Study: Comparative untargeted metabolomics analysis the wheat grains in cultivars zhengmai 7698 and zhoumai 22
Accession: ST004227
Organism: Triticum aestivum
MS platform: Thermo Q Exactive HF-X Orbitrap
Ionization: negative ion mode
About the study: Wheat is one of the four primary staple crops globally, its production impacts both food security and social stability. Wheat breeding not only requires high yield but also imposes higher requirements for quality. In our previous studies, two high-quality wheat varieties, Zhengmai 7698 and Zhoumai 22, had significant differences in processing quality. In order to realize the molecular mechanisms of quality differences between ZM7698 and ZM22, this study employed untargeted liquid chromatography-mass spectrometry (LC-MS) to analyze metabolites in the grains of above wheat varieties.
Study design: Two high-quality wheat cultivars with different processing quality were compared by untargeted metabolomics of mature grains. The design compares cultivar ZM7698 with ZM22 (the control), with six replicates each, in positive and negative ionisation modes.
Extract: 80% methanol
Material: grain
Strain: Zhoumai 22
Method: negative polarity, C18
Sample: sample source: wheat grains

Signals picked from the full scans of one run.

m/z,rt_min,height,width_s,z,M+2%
411.384,10.92,3.9e6,6,1,-
249.964,10.92,3.4e6,80,-,-
479.356,10.92,3.3e6,10,-,-
690.880,10.92,3.1e6,14,-,-
826.855,10.92,2.3e6,33,-,-
855.503,10.92,2.1e6,6,1,-
454.927,10.92,1.8e6,43,-,-
1064.810,10.92,1.7e6,34,1,-
386.940,10.92,1.6e6,43,-,-
1064.655,10.92,1.4e6,5,1,-
716.524,10.93,4.9e6,6,1,12
510.882,10.93,4.0e6,41,-,-
769.504,10.93,3.6e6,6,1,-
693.451,10.93,3.3e6,8,1,-
238.931,10.93,2.6e6,80,-,-
894.842,10.93,2.4e6,9,-,-
113.988,10.93,1.8e6,110,-,-
709.482,10.93,1.6e6,8,1,-
782.832,10.93,1.5e6,37,-,-
699.634,10.93,1.4e6,14,1,-
707.466,10.93,1.3e6,8,1,-
578.869,10.94,3.9e6,40,-,-
374.907,10.94,3.7e6,44,-,-
505.427,10.94,3.6e6,8,1,-
442.894,10.94,3.4e6,43,-,-
714.845,10.94,2.5e6,27,-,-
730.504,10.94,2.3e6,9,1,-
503.283,10.94,2.2e6,5,1,-
426.923,10.94,1.9e6,40,-,-
974.723,10.94,1.7e6,6,1,-
308.916,10.94,1.6e6,57,-,-
580.866,10.94,1.5e6,34,-,-
711.499,10.94,1.4e6,8,-,-
132.922,10.95,8.3e6,26,-,-
131.943,10.95,2.3e6,12,-,-
419.353,10.96,2.2e6,6,1,-
623.453,10.96,1.6e6,5,1,-
116.920,10.97,4.2e6,23,-,-
453.926,10.97,4.0e6,44,-,-
397.311,10.97,3.8e6,4,1,-
698.631,10.97,2.9e6,13,-,-
696.652,10.97,2.7e6,16,1,-
117.928,10.97,2.6e6,68,-,-
630.886,10.97,1.7e6,38,-,-
725.877,10.98,2.5e6,37,-,-
494.911,10.98,1.8e6,43,-,-
489.278,10.99,5.2e6,6,1,-
385.939,10.99,4.1e6,44,-,-
1010.458,10.99,2.6e6,25,1,22
283.111,10.99,2.2e6,6,-,-
1078.445,10.99,1.8e6,22,1,-
318.952,10.99,1.9e6,57,-,-
942.471,11.01,4.0e6,22,1,-
840.658,11.01,4.0e6,12,1,18
874.484,11.02,5.5e6,22,1,-
165.055,11.02,1.6e6,5,-,-
608.527,11.07,1.6e6,9,1,-
347.296,11.08,5.3e6,5,1,-
1029.598,11.08,4.0e6,9,1,19
1173.761,11.10,2.0e6,7,1,-
489.359,11.11,3.2e6,7,1,-
819.531,11.11,1.7e6,5,1,-
826.526,11.11,1.4e6,6,1,-
925.507,11.16,1.7e6,26,-,-
112.987,11.16,1.6e6,4,-,-
451.341,11.17,1.3e6,6,1,-
395.278,11.18,2.9e6,5,1,-
937.591,11.19,5.5e6,6,1,18
429.374,11.19,3.6e6,7,1,-
1051.583,11.19,2.6e6,6,1,23
758.499,11.19,1.4e6,11,-,-
367.358,11.20,4.9e6,8,1,-
693.495,11.21,1.7e6,5,1,-
437.364,11.22,4.8e6,9,1,6
891.546,11.22,1.4e6,9,1,-
373.311,11.23,7.8e6,4,1,-
777.553,11.23,3.3e6,10,1,17
437.267,11.23,1.5e6,7,1,-
419.317,11.23,1.4e6,4,-,-
623.202,11.25,2.7e6,5,1,-
759.177,11.25,2.0e6,5,1,-
827.165,11.25,1.7e6,5,1,-
555.214,11.26,4.0e6,5,1,-
487.227,11.26,3.8e6,5,1,-
419.239,11.26,2.9e6,5,1,-
691.190,11.26,2.2e6,5,1,-
1061.825,11.27,2.3e6,4,1,25
634.891,11.30,1.7e6,15,-,-
417.338,11.31,2.7e6,5,1,-
112.987,11.32,1.6e6,2,-,-
682.636,11.33,8.2e6,20,1,11
577.427,11.33,3.8e6,14,1,9
566.904,11.33,2.4e6,14,1,-
728.642,11.33,1.8e6,20,1,17
1006.523,11.33,1.7e6,11,1,16
362.941,11.34,7.9e6,17,1,13
294.953,11.34,6.1e6,20,-,-
430.928,11.34,2.8e6,16,1,-
498.916,11.34,2.2e6,16,1,19
939.539,11.34,1.5e6,11,-,-
702.878,11.34,1.3e6,15,1,19
695.510,11.35,6.7e6,6,1,13
353.306,11.35,2.8e6,5,1,-
144.998,11.35,2.4e6,27,-,-
339.327,11.36,4.6e6,7,1,-
297.047,11.36,1.4e6,20,-,-
563.552,11.36,1.3e6,10,-,-
938.537,11.37,2.9e6,12,-,-
149.009,11.39,4.6e6,22,-,-
224.027,11.39,1.6e6,21,-,-
870.549,11.40,6.4e6,13,1,18
650.869,11.40,6.3e6,12,1,6
239.060,11.40,4.2e6,31,-,-
736.493,11.40,3.3e6,12,-,-
786.844,11.40,2.3e6,11,-,-
473.400,11.40,1.6e6,7,1,-
313.079,11.40,1.6e6,31,-,-
854.831,11.40,1.4e6,10,-,-
225.025,11.40,1.3e6,19,-,-
226.966,11.41,6.2e6,22,1,15
718.856,11.41,3.8e6,11,-,-
409.369,11.43,2.9e6,7,1,-
737.497,11.43,1.5e6,14,-,-
742.585,11.44,6.8e6,7,1,14
788.590,11.44,3.2e6,8,1,-
599.321,11.44,2.8e6,7,-,-
409.333,11.44,1.5e6,8,1,-
309.280,11.45,6.2e6,5,1,-
848.815,11.46,1.5e6,9,-,-
560.886,11.47,1.7e6,14,1,-
578.516,11.48,9.4e6,6,1,8
780.827,11.48,3.0e6,10,-,-
624.521,11.49,7.1e6,7,1,9
712.839,11.49,5.9e6,11,1,-
941.621,11.49,5.3e6,9,1,18
492.899,11.49,2.5e6,15,-,-
159.978,11.49,2.1e6,28,-,-
1055.615,11.49,1.6e6,7,1,28
644.852,11.50,9.5e6,14,-,-
712.647,11.51,2.6e6,14,1,-
694.636,11.51,1.6e6,27,1,-
424.912,11.52,3.2e6,22,1,24
666.641,11.52,2.1e6,14,-,-
798.648,11.52,1.6e6,12,-,-
174.946,11.53,3.7e6,4,-,-
842.797,11.53,2.4e6,14,1,-
637.590,11.53,1.4e6,15,-,-
174.914,11.55,1.9e6,3,-,-
511.304,11.57,6.3e6,8,1,5
774.810,11.58,4.9e6,16,1,-
174.912,11.58,2.4e6,5,-,-
622.857,11.58,2.3e6,15,-,-
836.780,11.62,4.4e6,17,1,-
865.509,11.62,1.7e6,9,1,-
554.870,11.63,2.9e6,20,1,31
800.546,11.63,2.2e6,24,1,-
640.837,11.63,1.3e6,24,-,-
904.768,11.64,2.1e6,15,-,-
669.820,11.65,1.5e6,14,-,-
260.902,11.65,1.4e6,31,-,-
534.490,11.66,1.5e6,8,1,-
365.343,11.67,3.1e6,8,1,-
174.970,11.67,2.1e6,4,-,-
174.935,11.67,1.9e6,2,-,-
174.967,11.67,1.8e6,10,-,-
174.942,11.67,1.6e6,12,-,-
768.793,11.67,9.6e6,15,1,11
438.865,11.67,3.7e6,15,-,-
174.997,11.67,2.7e6,12,-,-
701.808,11.67,2.3e6,15,-,-
444.882,11.67,2.1e6,21,-,-
572.851,11.67,1.9e6,26,-,-
703.814,11.67,1.7e6,12,-,-
174.938,11.67,1.7e6,5,-,-
174.974,11.67,1.6e6,13,-,-
684.828,11.67,1.6e6,18,-,-
846.506,11.67,1.4e6,8,1,-
435.875,11.68,4.5e6,16,-,-
486.882,11.68,3.5e6,18,-,-
898.751,11.68,2.8e6,15,1,18
828.542,11.68,2.7e6,8,1,-
616.840,11.68,2.0e6,15,-,-
966.739,11.68,1.8e6,14,-,-
750.530,11.69,8.8e6,8,1,39
418.895,11.69,4.9e6,18,1,17
304.906,11.69,3.8e6,10,-,-
574.839,11.69,2.3e6,16,-,-
826.532,11.69,1.5e6,6,-,-
548.853,11.69,1.5e6,16,-,-
762.776,11.70,4.6e6,14,-,-
571.851,11.70,4.4e6,17,-,-
635.826,11.70,2.0e6,12,-,-
636.809,11.70,1.5e6,12,-,-
702.808,11.70,1.5e6,19,-,-
830.763,11.71,4.6e6,14,-,-
506.851,11.71,2.7e6,16,-,-
304.935,11.71,1.7e6,12,-,-
734.799,11.71,1.5e6,12,2,-
798.506,11.72,1.7e6,12,1,-
892.734,11.73,1.4e6,11,-,-
